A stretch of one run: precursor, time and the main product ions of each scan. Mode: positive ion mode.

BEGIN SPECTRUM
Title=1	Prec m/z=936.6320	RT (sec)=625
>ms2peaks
• 99.0810 (4.86)
• 157.1217 (5.98)
• 222.9889 (4.24)
• 272.1810 (4.49)
• 283.2676 (6.98)
• 295.6756 (4.24)
• 661.9578 (4.24)
• 879.9100 (4.24)
• 913.6235 (4.24)
• 914.1072 (4.36)
• 916.1038 (4.74)
• 931.6395 (7.10)
• 932.1449 (9.97)
• 932.6788 (4.74)
• 933.6661 (4.61)
• 934.1587 (12.96)
• 934.6646 (18.96)
• 936.6363 (100.00)
END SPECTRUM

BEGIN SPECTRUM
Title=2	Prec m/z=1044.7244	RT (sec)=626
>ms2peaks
• 81.0340 (14.40)
• 87.0455 (56.35)
• 203.1260 (47.88)
• 313.1965 (15.67)
• 417.2518 (19.91)
• 422.2630 (14.83)
• 429.2737 (16.53)
• 533.3209 (13.98)
• 731.0612 (19.07)
• 846.3046 (14.40)
• 1019.1091 (17.80)
• 1023.7056 (16.94)
• 1024.7152 (20.76)
• 1039.5723 (16.53)
• 1040.7157 (15.67)
• 1041.7242 (30.52)
• 1042.2493 (24.16)
• 1044.7292 (100.00)
END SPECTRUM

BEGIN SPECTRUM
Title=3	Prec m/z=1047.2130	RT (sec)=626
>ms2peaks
• 81.0316 (3.90)
• 87.0449 (10.27)
• 203.1224 (2.97)
• 261.1719 (3.71)
• 429.2820 (3.40)
• 559.5225 (2.35)
• 1023.6987 (5.20)
• 1024.1962 (7.24)
• 1024.7096 (9.16)
• 1025.2203 (3.03)
• 1043.6334 (2.41)
• 1044.2241 (22.96)
• 1044.6274 (3.59)
• 1044.7272 (17.94)
• 1045.2311 (10.83)
• 1045.3301 (2.85)
• 1045.7080 (6.68)
• 1047.2058 (100.00)
END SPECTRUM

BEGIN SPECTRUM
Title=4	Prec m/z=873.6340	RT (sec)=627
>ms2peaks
• 87.0444 (5.30)
• 337.1064 (5.40)
• 447.2850 (4.22)
• 475.2815 (4.22)
• 559.5189 (100.00)
• 559.5936 (4.22)
• 560.4582 (5.30)
• 560.5218 (48.19)
• 561.5259 (4.71)
• 822.8987 (3.63)
• 844.5707 (4.42)
• 851.0920 (4.81)
• 862.3725 (5.99)
• 869.6711 (4.12)
• 870.1068 (4.51)
• 871.1277 (6.57)
• 871.2633 (5.20)
• 871.6183 (6.77)
END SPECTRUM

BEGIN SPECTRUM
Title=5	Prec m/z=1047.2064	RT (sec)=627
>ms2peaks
• 87.0456 (8.14)
• 145.0873 (3.68)
• 157.1247 (3.24)
• 200.1222 (3.24)
• 203.1292 (3.57)
• 212.1402 (3.19)
• 337.1075 (3.85)
• 533.3524 (2.69)
• 559.5166 (5.61)
• 1018.7320 (2.42)
• 1023.6961 (7.53)
• 1024.2267 (7.97)
• 1024.6964 (4.56)
• 1044.2305 (25.68)
• 1044.4910 (2.69)
• 1044.7422 (16.66)
• 1045.2290 (18.91)
• 1047.2089 (100.00)
END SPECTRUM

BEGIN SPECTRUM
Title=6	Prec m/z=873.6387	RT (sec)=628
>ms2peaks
• 309.2804 (2.16)
• 559.5200 (100.00)
• 560.5264 (17.86)
• 561.5353 (3.10)
• 617.4817 (2.11)
• 844.0265 (2.66)
• 870.0529 (2.66)
• 870.1334 (2.02)
• 870.5984 (7.23)
• 871.1367 (3.00)
• 871.6165 (4.62)
END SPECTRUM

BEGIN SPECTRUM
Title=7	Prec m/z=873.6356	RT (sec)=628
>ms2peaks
• 87.0429 (3.50)
• 175.1315 (4.73)
• 217.1053 (3.68)
• 258.1656 (3.94)
• 309.2820 (3.94)
• 337.1040 (6.92)
• 341.1901 (3.24)
• 365.1293 (3.68)
• 559.5198 (100.00)
• 560.5251 (37.92)
• 561.5161 (5.43)
• 821.8846 (5.08)
• 850.5638 (4.64)
• 870.0979 (3.77)
• 870.5969 (7.44)
• 870.9237 (3.77)
• 871.6155 (6.39)
• 871.6859 (3.94)
END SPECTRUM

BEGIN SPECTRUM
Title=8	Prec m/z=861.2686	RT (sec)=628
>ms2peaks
• 117.0909 (3.08)
• 331.2092 (3.57)
• 389.2503 (3.70)
• 409.2676 (3.04)
• 467.3097 (6.08)
• 554.8730 (3.57)
• 559.5178 (12.19)
• 560.5234 (3.37)
• 612.4165 (4.76)
• 853.6031 (3.33)
• 854.5860 (3.82)
• 857.6754 (22.30)
• 858.5955 (3.16)
• 858.6836 (14.21)
• 859.2751 (7.84)
• 859.6193 (14.99)
• 859.7083 (6.49)
• 861.2673 (100.00)
END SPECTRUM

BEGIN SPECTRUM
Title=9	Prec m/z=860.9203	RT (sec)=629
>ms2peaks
• 175.1327 (4.33)
• 447.2966 (4.61)
• 496.3289 (5.65)
• 559.5206 (8.06)
• 560.5242 (6.31)
• 583.3987 (4.39)
• 583.9001 (4.88)
• 621.4029 (4.77)
• 641.4360 (4.66)
• 795.5541 (5.04)
• 803.2278 (4.28)
• 857.5815 (5.15)
• 857.6724 (27.64)
• 858.4340 (3.89)
• 858.5998 (6.20)
• 858.6641 (18.70)
• 859.2732 (13.17)
• 860.9294 (100.00)
END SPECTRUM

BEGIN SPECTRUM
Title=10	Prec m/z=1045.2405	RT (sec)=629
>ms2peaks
• 87.0443 (65.79)
• 115.0747 (22.29)
• 175.1337 (28.50)
• 297.2065 (22.29)
• 341.2204 (42.51)
• 417.2492 (26.95)
• 591.3735 (28.50)
• 592.3791 (21.76)
• 795.5347 (22.80)
• 823.5473 (23.32)
• 882.6014 (24.36)
• 1013.5283 (28.00)
• 1024.6846 (25.40)
• 1034.7764 (23.83)
• 1038.3243 (22.29)
• 1042.2527 (65.32)
• 1043.2756 (29.02)
• 1045.2384 (100.00)
END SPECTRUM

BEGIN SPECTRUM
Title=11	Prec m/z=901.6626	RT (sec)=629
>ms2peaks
• 87.0463 (15.25)
• 226.9520 (13.17)
• 337.1129 (16.98)
• 365.1380 (23.91)
• 496.8432 (12.83)
• 559.5190 (100.00)
• 560.5223 (32.06)
• 737.4886 (11.09)
• 795.5140 (11.61)
• 878.5967 (17.68)
• 898.3109 (18.20)
• 898.6483 (13.00)
• 898.6890 (11.09)
• 899.0594 (14.21)
• 899.1301 (11.27)
• 899.3138 (13.51)
• 899.6241 (72.12)
• 899.9589 (93.75)
END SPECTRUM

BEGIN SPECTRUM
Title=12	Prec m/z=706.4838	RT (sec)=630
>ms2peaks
• 81.0312 (3.25)
• 87.0443 (5.65)
• 117.0904 (5.90)
• 175.1326 (3.99)
• 186.1195 (2.55)
• 267.1787 (4.07)
• 273.1898 (3.02)
• 337.1030 (2.64)
• 365.1356 (26.22)
• 366.1397 (6.69)
• 380.2529 (2.47)
• 699.1665 (2.76)
• 703.8200 (8.77)
• 704.1493 (8.63)
• 704.4854 (11.87)
• 704.8326 (10.10)
• 704.9742 (5.00)
• 706.4830 (100.00)
END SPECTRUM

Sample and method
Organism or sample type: Homo sapiens
Acquired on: maXis
Material: feces
Data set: Danone fermentation study
MassIVE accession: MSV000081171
